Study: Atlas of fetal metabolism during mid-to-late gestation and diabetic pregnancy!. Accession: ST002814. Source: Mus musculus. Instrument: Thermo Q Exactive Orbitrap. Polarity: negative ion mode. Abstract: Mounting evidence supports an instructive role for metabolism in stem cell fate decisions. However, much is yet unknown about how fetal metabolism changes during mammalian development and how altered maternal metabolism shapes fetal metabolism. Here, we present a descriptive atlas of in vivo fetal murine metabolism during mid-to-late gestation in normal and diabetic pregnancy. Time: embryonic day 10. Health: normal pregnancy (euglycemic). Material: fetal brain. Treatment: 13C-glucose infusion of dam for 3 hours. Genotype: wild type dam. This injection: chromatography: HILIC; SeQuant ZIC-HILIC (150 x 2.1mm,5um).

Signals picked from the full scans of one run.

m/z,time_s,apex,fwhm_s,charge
328.8788,999,8.0e4,23,-
149.9771,999,7.9e4,29,-
180.9252,999,7.7e4,20,-
171.8999,999,7.1e4,19,-
100.2172,999,6.9e4,19,-
83.7241,999,6.0e4,19,-
196.9546,999,5.9e4,26,-
122.9529,1002,2.3e5,32,-
100.9741,1002,2.1e5,39,-
91.2429,1002,1.9e5,33,-
166.9634,1002,1.8e5,29,-
270.9782,1002,1.7e5,26,-
150.9611,1002,1.7e5,29,-
185.0348,1002,1.6e5,26,-
122.9569,1002,1.5e5,26,-
188.9209,1002,1.5e5,26,-
207.0295,1002,1.5e5,33,-
122.9757,1002,1.4e5,29,-
184.9757,1002,1.3e5,20,-
183.0239,1002,1.3e5,36,-
99.0413,1002,1.2e5,29,-
100.9774,1002,1.1e5,26,-
290.9317,1002,1.1e5,19,-
372.8923,1002,9.6e4,29,-
224.9150,1002,9.4e4,33,-
248.9959,1002,7.9e4,26,-
246.8973,1002,7.4e4,23,-
114.9999,1002,6.6e4,50,-
227.0140,1002,5.7e4,23,-
166.9710,1002,5.5e4,19,-
166.9804,1005,2.0e5,33,-
620.7817,1005,1.9e5,13,-
567.7999,1005,1.9e5,13,-
946.6611,1005,1.8e5,13,-
461.8360,1005,1.5e5,13,-
162.9824,1005,1.4e5,33,-
162.9369,1005,1.4e5,33,-
606.7865,1005,1.4e5,13,-
140.9957,1005,1.2e5,33,-
206.9826,1005,1.2e5,26,-
184.9950,1005,1.1e5,33,-
184.9407,1005,1.1e5,13,-
99.0048,1005,8.1e4,29,-
465.8338,1005,7.4e4,13,-
144.9931,1005,7.3e4,33,-
144.9556,1005,6.1e4,26,-
359.8698,1009,2.3e5,16,-
456.8577,1009,2.2e5,16,-
302.8900,1009,1.9e5,16,-
122.9285,1009,1.4e5,30,-
478.8409,1009,9.3e4,13,-
286.9157,1009,6.2e4,23,-
578.7713,1012,2.4e5,16,-
383.8552,1012,2.0e5,13,-
750.7069,1012,1.9e5,13,-
204.8361,1012,1.6e5,23,-
204.9454,1012,1.5e5,16,-
290.8930,1012,1.4e5,23,-
224.9211,1012,6.4e4,23,-
284.8978,1012,5.2e4,16,-
371.8459,1015,2.0e5,17,-
269.9005,1015,1.9e5,16,-
138.9835,1015,1.8e5,26,-
472.8324,1015,1.6e5,20,-
594.7448,1015,1.5e5,17,-
375.8437,1015,1.4e5,13,-
660.7170,1015,1.4e5,40,-
116.9533,1015,9.5e4,10,-
474.8054,1015,9.4e4,13,-
203.9282,1015,9.3e4,26,-
245.0075,1015,8.7e4,20,-
391.8413,1015,8.3e4,17,-
350.8943,1015,8.0e4,20,-
244.8644,1015,7.6e4,20,-
540.7774,1015,7.0e4,13,-
181.9462,1015,6.9e4,23,-
638.7350,1015,6.9e4,13,-
888.6186,1015,6.4e4,17,-
189.9313,1015,6.1e4,20,-
494.8150,1015,5.9e4,17,-
485.7964,1015,5.2e4,23,-
250.0360,1015,3.8e4,37,-
488.7811,1019,2.3e5,30,-
269.8795,1019,2.2e5,23,-
116.9916,1019,2.2e5,23,-
344.8611,1019,2.1e5,26,-
116.9438,1019,1.6e5,13,-
204.8790,1019,1.4e5,20,-
138.9219,1019,1.4e5,23,-
309.8720,1019,1.4e5,23,-
122.9795,1019,1.3e5,46,-
163.9354,1019,1.2e5,30,-
204.9425,1019,1.1e5,13,-
138.9345,1019,1.1e5,27,-
556.7508,1019,9.3e4,13,-
216.9302,1019,8.9e4,33,-
285.8744,1019,8.1e4,16,-
379.8328,1019,7.9e4,37,-
782.6548,1019,7.6e4,34,-
220.9733,1019,7.6e4,20,-
